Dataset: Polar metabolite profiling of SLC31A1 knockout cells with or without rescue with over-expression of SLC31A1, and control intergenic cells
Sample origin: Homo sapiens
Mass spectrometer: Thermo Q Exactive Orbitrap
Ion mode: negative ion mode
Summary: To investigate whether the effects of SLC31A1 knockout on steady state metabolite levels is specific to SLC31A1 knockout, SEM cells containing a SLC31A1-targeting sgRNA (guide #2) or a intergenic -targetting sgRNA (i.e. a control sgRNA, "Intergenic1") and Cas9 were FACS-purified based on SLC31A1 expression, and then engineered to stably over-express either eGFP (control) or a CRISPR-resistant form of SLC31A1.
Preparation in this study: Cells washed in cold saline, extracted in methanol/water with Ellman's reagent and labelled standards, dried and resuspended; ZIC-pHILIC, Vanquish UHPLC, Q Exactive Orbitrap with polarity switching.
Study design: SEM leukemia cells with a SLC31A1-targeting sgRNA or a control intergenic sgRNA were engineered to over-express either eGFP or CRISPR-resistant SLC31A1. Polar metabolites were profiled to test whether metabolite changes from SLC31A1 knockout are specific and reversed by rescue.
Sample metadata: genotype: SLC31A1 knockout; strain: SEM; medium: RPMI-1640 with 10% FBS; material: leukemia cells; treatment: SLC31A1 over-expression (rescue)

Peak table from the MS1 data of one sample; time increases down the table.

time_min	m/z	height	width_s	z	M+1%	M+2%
1.62	585.369	2.5e6	9	1	35	-
1.62	777.469	2.3e6	11	-	-	-
1.62	473.283	1.7e6	9	1	46	-
1.62	868.571	1.7e6	19	1	51	-
1.62	629.395	1.6e6	11	-	-	-
1.62	925.542	1.5e6	13	1	71	-
1.62	673.421	1.5e6	11	1	39	-
1.62	909.550	1.3e6	10	-	-	-
1.62	821.496	1.3e6	10	-	-	-
1.62	812.546	1.3e6	6	-	-	-
1.62	367.232	1.2e6	16	-	-	-
1.62	722.514	1.2e6	13	-	-	-
1.62	945.354	1.1e6	10	1	87	-
1.62	810.530	1.0e6	11	-	-	-
1.62	892.572	9.8e5	8	-	-	-
1.62	489.278	8.1e5	6	-	-	-
1.62	761.474	7.3e5	6	-	-	-
1.62	322.214	5.8e5	8	-	-	-
1.62	465.305	5.0e5	6	1	43	-
1.62	575.995	4.9e5	9	-	-	-
1.62	675.364	4.7e5	8	-	-	-
1.62	88.165	3.5e5	6	-	-	-
1.64	497.316	3.8e6	10	1	38	-
1.64	631.338	5.5e5	6	-	-	-
1.64	733.442	4.1e6	14	1	44	-
1.64	881.516	3.8e6	9	1	44	-
1.64	409.264	3.5e6	12	1	32	-
1.64	766.542	2.7e6	11	1	40	-
1.64	786.530	2.6e6	14	-	-	-
1.64	836.544	2.1e6	14	-	-	-
1.64	861.551	2.0e6	13	1	60	-
1.64	341.196	1.9e6	12	-	-	-
1.64	844.571	1.5e6	13	-	-	-
1.64	78.381	9.8e5	9	-	-	-
1.64	866.555	9.0e5	8	-	-	-
1.64	969.567	8.9e5	10	-	-	-
1.64	717.448	8.5e5	8	-	-	-
1.64	312.291	8.4e5	11	-	-	-
1.64	765.529	8.1e5	10	-	-	-
1.64	560.337	7.8e5	11	-	-	-
1.64	165.041	7.0e5	5	-	-	-
1.64	645.450	5.1e5	11	-	-	-
1.64	589.327	4.9e5	6	-	-	-
1.64	83.273	4.3e5	6	-	-	-
1.64	674.485	4.3e5	5	-	-	-
1.64	78.493	4.1e5	6	-	-	-
1.64	71.712	3.9e5	6	-	-	-
1.66	698.558	8.6e5	7	-	-	-
1.67	321.211	3.5e6	13	-	-	-
1.67	848.603	3.3e6	68	-	-	-
1.67	835.534	2.4e6	17	-	-	-
1.67	870.587	1.7e6	24	1	56	-
1.67	863.566	1.7e6	13	-	-	-
1.67	775.551	1.6e6	10	-	-	-
1.67	488.278	1.6e6	10	-	-	-
1.67	73.490	1.4e6	13	-	-	-
1.67	536.506	1.3e6	5	1	42	-
1.67	743.544	1.2e6	9	-	-	-
1.67	325.165	1.1e6	8	-	-	-
1.67	543.285	1.0e6	13	-	-	-
1.67	501.275	8.8e5	7	-	-	-
1.67	366.241	8.1e5	7	-	-	-
1.67	284.260	6.1e5	6	-	-	-
1.67	545.301	5.1e5	5	-	-	-
1.67	630.399	5.0e5	9	-	-	-
1.67	307.195	4.9e5	6	-	-	-
1.67	324.172	3.6e5	3	-	-	-
1.69	421.227	1.2e6	11	-	-	-
1.69	353.219	7.1e5	6	-	-	-
1.69	456.236	6.4e5	6	-	-	-
1.70	328.184	2.4e6	11	-	-	-
1.70	265.162	2.1e6	3	-	-	-
1.70	764.524	1.8e6	14	-	-	-
1.70	888.568	1.7e6	16	-	-	-
1.70	353.223	1.4e6	9	-	-	-
1.70	393.769	1.3e6	8	-	-	-
1.70	311.296	7.8e5	6	-	-	-
1.70	73.489	7.4e5	11	-	-	-
1.70	328.193	6.3e5	5	-	-	-
1.70	463.265	5.8e5	9	-	-	-
1.72	457.248	1.8e6	13	-	-	-
1.72	487.275	4.1e6	13	-	-	-
1.72	299.947	3.9e6	7	-	-	-
1.72	531.302	3.6e6	11	1	37	-
1.72	411.206	3.1e6	11	-	-	-
1.72	265.162	2.5e6	6	-	-	-
1.72	849.605	2.3e6	17	-	-	-
1.72	793.543	2.2e6	24	1	53	-
1.72	279.164	2.2e6	8	-	-	-
1.72	96.959	1.6e6	8	-	-	-
1.72	499.259	1.6e6	14	-	-	-
1.72	79.957	1.6e6	9	-	-	-
1.72	764.564	1.5e6	28	-	-	-
1.72	620.360	1.4e6	9	-	-	-
1.72	427.254	1.3e6	3	-	-	-
1.72	837.548	1.0e6	16	-	-	-
1.72	576.333	9.8e5	14	-	-	-
1.74	269.249	2.2e6	15	-	-	-
1.74	686.422	8.7e5	8	-	-	-
1.74	241.380	4.1e5	11	-	-	-
1.75	369.195	3.8e6	11	-	-	-
1.75	367.180	3.4e6	11	1	34	-
1.75	742.540	2.6e6	28	-	-	-
1.75	413.222	2.5e6	12	1	38	-
1.75	760.515	2.2e6	24	-	-	-
1.75	353.178	2.1e6	15	-	-	-
1.75	337.185	1.3e6	8	-	-	-
1.75	822.579	1.3e6	6	-	-	-
1.75	295.175	1.2e6	13	-	-	-
1.75	699.497	1.0e6	17	-	-	-
1.75	438.992	8.8e5	5	-	-	-
1.75	684.428	7.4e5	6	-	-	-
1.75	594.258	5.5e5	6	-	-	-
1.75	351.185	5.5e5	8	-	-	-
1.77	673.482	1.0e6	24	-	-	-
1.77	251.132	1.0e6	12	-	-	-
1.78	323.154	4.2e6	9	-	-	-
1.78	327.164	4.0e6	12	1	21	-
1.78	323.169	4.0e6	14	1	19	-
1.78	300.939	3.9e6	9	-	-	-
1.78	325.148	3.5e6	10	1	17	-
1.78	281.249	3.2e6	20	1	31	-
1.78	308.981	3.0e6	14	-	-	-
1.78	339.164	2.8e6	11	-	-	-
1.78	455.233	2.4e6	12	-	-	-
1.78	766.539	2.1e6	25	-	-	-
1.78	265.163	2.0e6	5	-	-	-
1.78	640.401	2.0e6	8	1	31	-
1.78	865.256	1.7e6	11	-	-	-
1.78	353.182	1.5e6	15	-	-	-
1.78	226.024	1.5e6	5	-	-	-
1.78	253.111	1.5e6	8	-	-	-
1.78	336.021	1.4e6	7	-	-	-
1.78	305.019	1.4e6	9	-	-	-
1.78	307.159	1.0e6	5	-	-	-
1.78	526.294	8.9e5	16	-	-	-
1.78	429.217	8.6e5	7	-	-	-
1.78	506.978	8.0e5	14	-	-	-
1.78	515.254	7.9e5	16	-	-	-
1.78	290.991	6.0e5	10	-	-	-
1.78	587.311	6.0e5	16	-	-	-
1.79	297.170	1.5e6	13	-	-	-
1.79	471.227	1.1e6	9	-	-	-
1.80	180.012	3.9e6	13	-	-	-
1.80	341.179	3.2e6	12	-	-	-
1.80	763.562	3.1e6	30	-	-	-
1.80	311.133	3.0e6	8	-	-	-
1.80	821.231	2.9e6	13	1	59	-
1.80	391.025	2.3e6	11	-	-	-
1.80	427.201	1.9e6	6	-	-	-
1.80	371.292	1.7e6	13	-	-	-
1.80	378.974	1.6e6	9	-	-	-
1.80	269.085	1.4e6	11	-	-	-
1.80	388.061	1.3e6	10	-	-	-
1.80	283.101	1.1e6	12	-	-	-
1.80	370.199	1.1e6	9	-	-	-
1.80	394.025	1.0e6	11	-	-	-
1.80	410.979	1.0e6	8	-	-	-
1.80	383.256	9.7e5	16	-	-	-
1.80	242.006	9.6e5	5	-	-	-
1.80	324.091	9.0e5	11	-	-	-
1.80	253.217	8.8e5	9	-	-	-
1.80	334.002	8.1e5	12	-	-	-
1.80	528.217	7.0e5	16	-	-	-
1.80	697.358	6.8e5	20	-	-	-
1.82	241.217	2.4e6	12	-	-	-
1.82	269.122	2.0e6	11	-	-	-
1.82	456.965	1.9e6	5	-	-	-
1.82	385.191	1.2e6	8	-	-	-
1.82	382.998	1.2e6	11	-	-	-
1.82	282.146	1.1e6	6	-	-	-
1.82	536.506	7.7e5	3	-	-	-
1.82	550.231	5.4e5	9	-	-	-
1.83	183.011	2.9e6	16	-	-	-
1.83	313.149	2.6e6	10	1	32	-
1.83	239.060	2.4e6	10	-	-	-
1.83	260.992	2.3e6	9	-	-	-
1.83	251.096	1.8e6	7	-	-	-
1.83	350.016	1.8e6	10	-	-	-
1.83	363.978	1.7e6	9	-	-	-
1.83	239.129	1.4e6	6	-	-	-
1.83	341.143	1.4e6	11	-	-	-
1.83	94.753	1.1e6	9	-	-	-
1.83	255.106	1.1e6	9	-	-	-
1.83	241.181	1.1e6	10	-	-	-
1.83	316.949	1.0e6	11	-	-	-
1.83	105.751	8.9e5	9	-	-	-
1.83	94.114	7.9e5	6	-	-	-
1.83	409.237	7.7e5	17	-	-	-
1.83	291.976	7.5e5	4	-	-	-
1.83	328.233	7.0e5	6	-	-	-
1.83	594.257	6.8e5	5	-	-	-
1.83	526.258	5.4e5	14	-	-	-
1.83	554.289	5.2e5	9	-	-	-
1.85	259.984	1.2e6	13	-	-	-
1.85	661.122	1.1e6	8	-	-	-
1.85	336.012	9.4e5	8	-	-	-
1.85	338.107	9.1e5	11	-	-	-
1.85	623.395	7.9e5	6	-	-	-
1.85	433.333	7.7e5	24	-	-	-
1.85	422.967	4.2e6	13	-	-	-
1.85	378.987	3.1e6	11	-	-	-
1.85	422.973	2.9e6	11	-	-	-
1.85	276.987	2.8e6	12	-	-	-
1.85	528.274	2.8e6	16	-	-	-
1.85	255.088	2.6e6	15	-	-	-
1.85	212.002	2.6e6	13	-	-	-
1.85	255.070	2.4e6	7	-	-	-
1.85	383.175	2.2e6	11	-	-	-
1.85	455.972	2.2e6	13	-	-	-
1.85	275.979	2.1e6	13	-	-	-
1.85	339.149	2.0e6	9	-	-	-
1.85	223.028	1.9e6	8	-	-	-
1.85	426.988	1.9e6	5	-	-	-
1.85	226.006	1.7e6	8	-	-	-
1.85	269.212	1.7e6	8	-	-	-
1.85	341.060	1.6e6	7	-	-	-
1.85	224.002	1.5e6	9	-	-	-
1.85	497.168	1.5e6	9	-	-	-
1.85	277.144	1.5e6	11	-	-	-
1.85	154.997	1.4e6	16	-	-	-
1.85	123.999	1.3e6	27	-	-	-
1.85	355.159	1.2e6	10	-	-	-
1.85	616.472	1.2e6	11	-	-	-
1.85	844.571	1.2e6	6	-	-	-
1.85	609.416	1.1e6	9	-	-	-
1.85	280.952	1.1e6	8	-	-	-
1.85	283.192	1.0e6	5	-	-	-
1.85	416.948	9.7e5	9	-	-	-
1.85	307.138	9.5e5	12	-	-	-
1.85	716.525	9.1e5	6	-	-	-
1.85	242.070	9.1e5	10	-	-	-
1.85	297.117	8.9e5	13	-	-	-
1.85	552.274	8.5e5	19	-	-	-
1.85	291.124	7.9e5	10	-	-	-
1.85	267.106	7.8e5	5	-	-	-
1.85	275.006	7.6e5	8	-	-	-
1.85	790.548	7.2e5	11	-	-	-
1.85	293.122	6.7e5	6	-	-	-
1.85	337.013	6.3e5	5	-	-	-
1.87	636.389	4.6e5	11	-	-	-
1.88	236.096	2.7e6	8	-	-	-
1.88	185.969	2.0e6	25	-	-	-
1.88	304.065	1.9e6	8	-	-	-
1.88	524.279	1.2e6	13	-	-	-
1.88	484.191	1.1e6	12	-	-	-
1.88	219.139	1.0e6	8	-	-	-
1.88	330.212	6.9e5	9	-	-	-
1.88	299.202	6.7e5	7	-	-	-
1.88	227.165	6.3e5	10	-	-	-
1.88	698.559	5.4e5	6	-	-	-
1.88	293.107	5.3e5	7	-	-	-
1.88	576.334	5.1e5	6	-	-	-
1.90	366.981	1.7e6	13	-	-	-
1.90	617.094	1.1e6	8	-	-	-
1.90	477.165	7.0e5	9	-	-	-
1.91	295.122	3.9e6	8	-	-	-
1.91	327.229	2.9e6	10	-	-	-
1.91	500.279	2.9e6	14	1	20	-
1.91	503.974	2.8e6	8	1	33	29
1.91	241.054	2.3e6	6	-	-	-
1.91	349.977	2.1e6	9	-	-	-
1.91	247.072	2.0e6	6	-	-	-
1.91	205.160	2.0e6	17	-	-	-
1.91	314.951	2.0e6	14	-	-	-
1.91	430.301	1.9e6	11	-	-	-
1.91	440.165	1.8e6	8	-	-	-
1.91	462.179	1.7e6	13	-	-	-
1.91	352.981	1.4e6	16	-	-	-
1.91	822.580	1.4e6	13	-	-	-
1.91	506.204	1.1e6	10	-	-	-
1.91	257.176	1.1e6	10	-	-	-
1.91	257.990	1.1e6	15	-	-	-
1.91	229.017	9.9e5	14	-	-	-
1.91	582.342	9.8e5	19	-	-	-
1.91	267.160	9.1e5	8	-	-	-
1.91	664.421	8.6e5	17	-	-	-
1.91	332.975	8.3e5	5	-	-	-
1.91	338.071	8.2e5	7	-	-	-
1.91	353.975	7.9e5	9	-	-	-
1.91	673.366	7.4e5	9	-	-	-
1.91	269.140	7.0e5	11	-	-	-
1.91	299.259	6.7e5	4	-	-	-
1.91	395.018	6.7e5	6	-	-	-
1.91	506.289	6.7e5	6	-	-	-
1.91	341.164	6.5e5	5	-	-	-
1.93	354.102	1.2e6	9	-	-	-
1.93	185.155	3.2e6	13	-	-	-
1.93	234.064	3.0e6	13	2	44	-
1.93	433.139	2.2e6	7	-	-	-
1.93	216.124	1.8e6	13	-	-	-
1.93	682.013	1.8e6	7	1	27	-
1.93	767.264	1.7e6	8	-	-	-
1.93	584.358	1.6e6	14	1	61	-
1.93	551.956	1.6e6	11	-	-	-
1.93	556.327	1.5e6	16	-	-	-
1.93	739.234	1.3e6	8	-	-	-
1.93	243.196	1.3e6	7	-	-	-
1.93	355.224	1.2e6	9	-	-	-
1.93	277.029	1.1e6	8	-	-	-
1.93	251.483	9.2e5	7	-	-	-
1.93	655.438	8.1e5	9	-	-	-
1.93	299.198	8.1e5	4	-	-	-
1.93	327.128	7.7e5	13	-	-	-
1.93	325.250	7.6e5	15	-	-	-
1.93	699.498	7.5e5	13	-	-	-
1.93	229.144	7.2e5	19	-	-	-
1.93	393.769	6.9e5	5	-	-	-
1.93	170.119	6.8e5	6	-	-	-
1.93	641.422	6.8e5	8	-	-	-
1.93	499.101	6.3e5	8	-	-	-
1.93	625.275	6.0e5	6	-	-	-
1.93	255.160	5.9e5	11	-	-	-
1.93	285.207	5.8e5	11	-	-	-
1.93	209.118	5.3e5	6	-	-	-
1.93	627.406	5.2e5	8	-	-	-
1.93	283.155	5.0e5	6	-	-	-
1.93	677.397	5.0e5	8	-	-	-
1.93	313.240	4.4e5	7	-	-	-
1.93	351.185	3.8e5	6	-	-	-
1.95	329.208	3.8e6	10	-	-	-
1.95	389.113	2.7e6	9	1	22	-
1.95	456.975	2.5e6	11	-	-	-
1.95	396.139	1.4e6	9	-	-	-
1.95	478.295	8.7e5	14	-	-	-
1.95	577.992	5.2e5	8	-	-	-
1.96	397.344	3.0e6	17	1	30	-
1.96	240.034	2.8e6	8	-	-	-
1.96	765.285	2.3e6	11	-	-	-
1.96	498.290	2.1e6	11	1	39	-
1.96	350.985	2.0e6	11	-	-	-
1.96	213.150	1.8e6	11	-	-	-
1.96	199.134	1.6e6	13	-	-	-
1.96	423.248	1.2e6	8	-	-	-
1.96	458.970	9.8e5	9	-	-	-
1.96	270.208	9.2e5	14	-	-	-
1.96	425.375	9.2e5	20	-	-	-
1.96	193.123	9.0e5	6	-	-	-
1.96	336.091	8.3e5	6	-	-	-
1.96	297.219	7.7e5	13	-	-	-
1.96	581.385	6.8e5	5	-	-	-
1.96	545.319	6.0e5	13	-	-	-
1.96	219.175	5.1e5	8	-	-	-
1.96	282.208	4.7e5	3	-	-	-
1.96	574.245	4.0e5	5	-	-	-
1.99	209.095	4.2e6	9	-	-	-
1.99	657.518	1.8e6	8	1	39	-
1.99	639.900	1.7e6	11	1	33	-
1.99	166.040	1.6e6	6	-	-	-
1.99	418.152	1.5e6	13	-	-	-
1.99	167.038	1.1e6	11	-	-	-
1.99	262.064	1.1e6	8	-	-	-
1.99	480.310	1.0e6	19	-	-	-
1.99	581.250	9.1e5	11	-	-	-
1.99	376.973	8.6e5	6	-	-	-
1.99	272.039	8.0e5	8	-	-	-
1.99	515.992	7.9e5	11	-	-	-
1.99	589.345	7.7e5	9	-	-	-
1.99	213.161	7.1e5	8	-	-	-
1.99	396.641	6.1e5	8	-	-	-
1.99	633.371	5.4e5	11	-	-	-
1.99	667.474	5.2e5	9	-	-	-
1.99	96.977	5.1e5	11	-	-	-
1.99	329.143	5.0e5	7	-	-	-
1.99	552.961	4.6e5	8	-	-	-
2.00	374.126	1.6e6	9	2	23	-
2.01	243.148	3.1e6	8	-	-	-
2.01	711.203	2.5e6	9	-	-	-
2.01	221.082	2.1e6	8	-	-	-
2.01	744.556	1.8e6	33	1	42	-
2.01	227.038	1.8e6	7	-	-	-
2.01	201.113	1.7e6	9	-	-	-
2.01	537.223	1.4e6	9	1	35	-
2.01	155.108	1.3e6	14	-	-	-
2.01	354.962	1.3e6	9	-	-	-
2.01	149.010	1.1e6	8	-	-	-
2.01	194.082	1.1e6	11	-	-	-
2.01	285.182	1.0e6	7	-	-	-
2.01	685.550	9.3e5	11	1	35	-
2.01	227.129	8.8e5	12	-	-	-
2.01	305.147	8.1e5	5	-	-	-
2.01	766.288	7.7e5	6	-	-	-
2.01	767.544	7.6e5	11	-	-	-
2.01	553.354	7.5e5	6	-	-	-
2.01	227.632	7.3e5	8	-	-	-
2.01	603.435	6.8e5	7	-	-	-
2.01	599.374	6.6e5	7	-	-	-
2.01	613.390	6.6e5	9	-	-	-
2.01	629.340	6.2e5	8	-	-	-
2.01	389.180	5.9e5	9	-	-	-
2.01	585.313	5.8e5	9	-	-	-
2.01	653.458	5.4e5	9	-	-	-
2.01	255.124	5.0e5	9	-	-	-
2.01	685.433	4.2e5	5	-	-	-
2.01	306.995	4.2e5	5	-	-	-
2.01	329.234	4.1e5	9	-	-	-
2.01	282.044	4.0e5	9	-	-	-
2.03	487.303	1.5e6	11	-	-	-
2.03	575.995	1.2e6	8	-	-	-
2.03	591.944	1.1e6	9	1	34	-
